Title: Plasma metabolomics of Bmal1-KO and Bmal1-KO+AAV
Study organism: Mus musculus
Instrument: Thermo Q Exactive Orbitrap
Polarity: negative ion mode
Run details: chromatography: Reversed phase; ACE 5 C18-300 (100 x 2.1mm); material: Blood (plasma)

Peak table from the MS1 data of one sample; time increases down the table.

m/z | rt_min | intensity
115.003 | 8.75 | 7.4e5
487.153 | 8.75 | 6.0e5
464.060 | 8.75 | 1.4e5
79.956 | 8.75 | 4.9e5
427.232 | 8.75 | 1.7e5
71.013 | 8.75 | 1.4e5
146.025 | 8.75 | 1.2e5
420.076 | 8.75 | 2.5e5
375.020 | 8.75 | 1.6e5
538.154 | 8.75 | 1.6e5
90.027 | 8.76 | 1.1e5
266.963 | 8.76 | 1.1e5
316.964 | 8.76 | 1.5e5
187.273 | 8.77 | 1.9e5
186.745 | 8.77 | 9.3e4
567.172 | 8.77 | 8.7e4
181.054 | 8.77 | 3.2e5
493.078 | 8.77 | 1.9e5
175.025 | 8.77 | 1.8e5
244.965 | 8.77 | 1.6e5
419.056 | 8.77 | 1.1e5
412.976 | 8.77 | 8.9e4
271.984 | 8.78 | 1.5e5
322.981 | 8.78 | 3.9e5
295.129 | 8.78 | 1.1e5
299.020 | 8.78 | 1.3e5
361.036 | 8.79 | 1.8e5
195.063 | 8.79 | 3.9e5
145.087 | 8.80 | 3.2e5
219.027 | 8.80 | 2.9e5
263.052 | 8.80 | 1.1e5
287.014 | 8.80 | 1.1e5
175.097 | 8.81 | 2.5e5
363.075 | 8.81 | 1.5e5
193.035 | 8.81 | 3.7e5
190.928 | 8.81 | 3.1e5
146.938 | 8.81 | 3.0e5
127.049 | 8.81 | 3.0e5
358.054 | 8.81 | 1.1e5
317.075 | 8.83 | 1.3e5
347.134 | 8.83 | 1.2e5
190.051 | 8.84 | 1.7e5
201.113 | 8.86 | 2.6e5
277.032 | 8.87 | 2.4e5
171.102 | 8.89 | 4.4e5
239.090 | 8.89 | 1.7e5
192.066 | 8.90 | 5.1e5
336.148 | 8.90 | 1.0e5
635.197 | 8.92 | 8.6e4
248.132 | 8.92 | 2.1e5
162.023 | 8.92 | 1.9e5
431.098 | 8.92 | 1.0e5
159.102 | 8.93 | 1.8e5
244.118 | 8.93 | 1.3e5
288.994 | 8.93 | 1.1e5
329.027 | 8.94 | 4.7e5
221.006 | 8.95 | 1.4e5
217.108 | 8.95 | 5.0e5
145.087 | 8.95 | 3.9e5
190.051 | 8.96 | 2.9e5
172.040 | 8.96 | 2.8e5
247.155 | 8.96 | 9.0e4
288.127 | 8.96 | 1.1e5
322.096 | 8.96 | 1.1e5
207.012 | 8.96 | 1.0e5
203.002 | 8.96 | 1.6e5
387.202 | 8.97 | 1.5e5
233.043 | 8.98 | 6.9e5
147.045 | 8.98 | 1.7e5
409.222 | 8.98 | 3.1e5
549.160 | 8.98 | 1.2e5
349.092 | 8.98 | 1.2e5
127.076 | 8.99 | 9.3e4
75.008 | 9.01 | 1.2e5
164.071 | 9.01 | 1.3e5
342.056 | 9.01 | 1.2e5
317.114 | 9.02 | 1.6e5
181.087 | 9.04 | 1.6e5
291.089 | 9.04 | 9.5e4
902.452 | 9.06 | 1.1e5
188.035 | 9.08 | 3.9e5
116.050 | 9.08 | 2.5e5
279.123 | 9.08 | 1.2e5
549.161 | 9.09 | 2.2e5
299.064 | 9.10 | 2.4e5
201.113 | 9.10 | 1.6e5
216.124 | 9.11 | 3.7e5
222.023 | 9.12 | 6.3e5
290.010 | 9.12 | 1.0e5
160.040 | 9.12 | 4.4e5
304.080 | 9.12 | 2.0e5
189.113 | 9.12 | 1.1e5
175.097 | 9.13 | 2.3e5
135.045 | 9.13 | 1.1e5
289.165 | 9.14 | 1.0e5
321.004 | 9.14 | 2.5e5
252.009 | 9.14 | 1.2e5
179.035 | 9.15 | 6.1e5
247.022 | 9.15 | 9.1e4
266.139 | 9.15 | 1.1e5
273.044 | 9.16 | 1.2e5
115.076 | 9.16 | 9.7e4
184.098 | 9.17 | 1.3e5
119.050 | 9.17 | 4.3e5
165.055 | 9.18 | 4.7e5
180.973 | 9.18 | 3.7e5
245.139 | 9.19 | 1.3e5
171.102 | 9.19 | 1.7e5
247.155 | 9.20 | 9.9e4
212.002 | 9.21 | 3.7e5
189.113 | 9.21 | 1.6e5
843.400 | 9.22 | 1.5e5
185.082 | 9.22 | 1.6e5
151.040 | 9.22 | 1.2e5
186.113 | 9.23 | 3.5e5
197.082 | 9.23 | 4.3e5
343.139 | 9.23 | 1.2e5
234.974 | 9.24 | 1.9e5
281.114 | 9.25 | 3.7e5
265.119 | 9.25 | 1.7e5
241.039 | 9.25 | 1.2e5
238.054 | 9.27 | 1.5e5
181.054 | 9.27 | 1.1e5
203.129 | 9.27 | 2.4e5
342.056 | 9.27 | 1.5e5
273.080 | 9.29 | 1.3e5
102.956 | 9.30 | 3.4e5
157.087 | 9.30 | 3.3e5
104.954 | 9.30 | 1.2e5
164.927 | 9.30 | 8.9e4
202.051 | 9.31 | 4.8e5
373.186 | 9.32 | 1.5e5
215.001 | 9.32 | 5.0e5
325.092 | 9.33 | 2.0e5
176.071 | 9.33 | 1.5e5
199.097 | 9.35 | 1.8e5
235.102 | 9.35 | 1.4e5
181.087 | 9.35 | 1.0e5
232.994 | 9.36 | 3.4e5
447.093 | 9.36 | 1.9e5
234.096 | 9.36 | 1.4e5
172.040 | 9.36 | 1.2e5
231.077 | 9.37 | 1.3e5
445.077 | 9.37 | 1.8e5
174.056 | 9.37 | 4.9e5
243.087 | 9.37 | 1.4e5
206.952 | 9.37 | 1.2e5
335.125 | 9.37 | 9.8e4
316.947 | 9.38 | 1.1e5
188.035 | 9.38 | 1.2e5
324.000 | 9.39 | 2.9e5
203.128 | 9.39 | 1.8e5
232.022 | 9.40 | 2.9e5
248.112 | 9.40 | 1.3e5
120.045 | 9.40 | 8.9e4
313.080 | 9.41 | 3.3e5
336.142 | 9.41 | 2.1e5
300.010 | 9.41 | 9.3e4
193.050 | 9.41 | 6.7e5
121.065 | 9.41 | 1.0e5
365.085 | 9.41 | 6.2e5
252.135 | 9.42 | 1.6e5
266.994 | 9.42 | 5.7e5
229.017 | 9.42 | 1.5e5
119.050 | 9.43 | 5.7e5
319.130 | 9.43 | 2.1e5
421.003 | 9.43 | 1.1e5
283.984 | 9.43 | 8.8e4
273.170 | 9.43 | 7.2e5
217.017 | 9.43 | 4.9e5
79.956 | 9.43 | 8.7e4
334.981 | 9.44 | 1.7e5
173.118 | 9.44 | 1.2e5
277.066 | 9.44 | 1.6e5
237.040 | 9.44 | 1.3e5
125.097 | 9.44 | 9.6e4
198.114 | 9.44 | 8.8e4
426.062 | 9.45 | 1.6e5
414.153 | 9.45 | 1.1e5
409.140 | 9.45 | 2.8e5
262.025 | 9.45 | 1.9e5
334.025 | 9.45 | 1.1e5
158.061 | 9.45 | 1.0e5
431.121 | 9.46 | 3.2e5
275.104 | 9.46 | 2.9e5
316.079 | 9.46 | 1.2e5
340.041 | 9.46 | 3.4e5
347.124 | 9.46 | 3.3e5
289.044 | 9.46 | 1.0e5
144.066 | 9.48 | 8.9e4
514.283 | 9.49 | 6.8e5
383.170 | 9.49 | 1.2e5
159.102 | 9.49 | 2.7e5
254.101 | 9.51 | 9.5e4
145.087 | 9.51 | 6.2e5
165.055 | 9.53 | 1.1e5
198.113 | 9.53 | 1.0e5
218.121 | 9.54 | 1.1e5
363.017 | 9.54 | 1.3e5
121.065 | 9.56 | 3.9e5
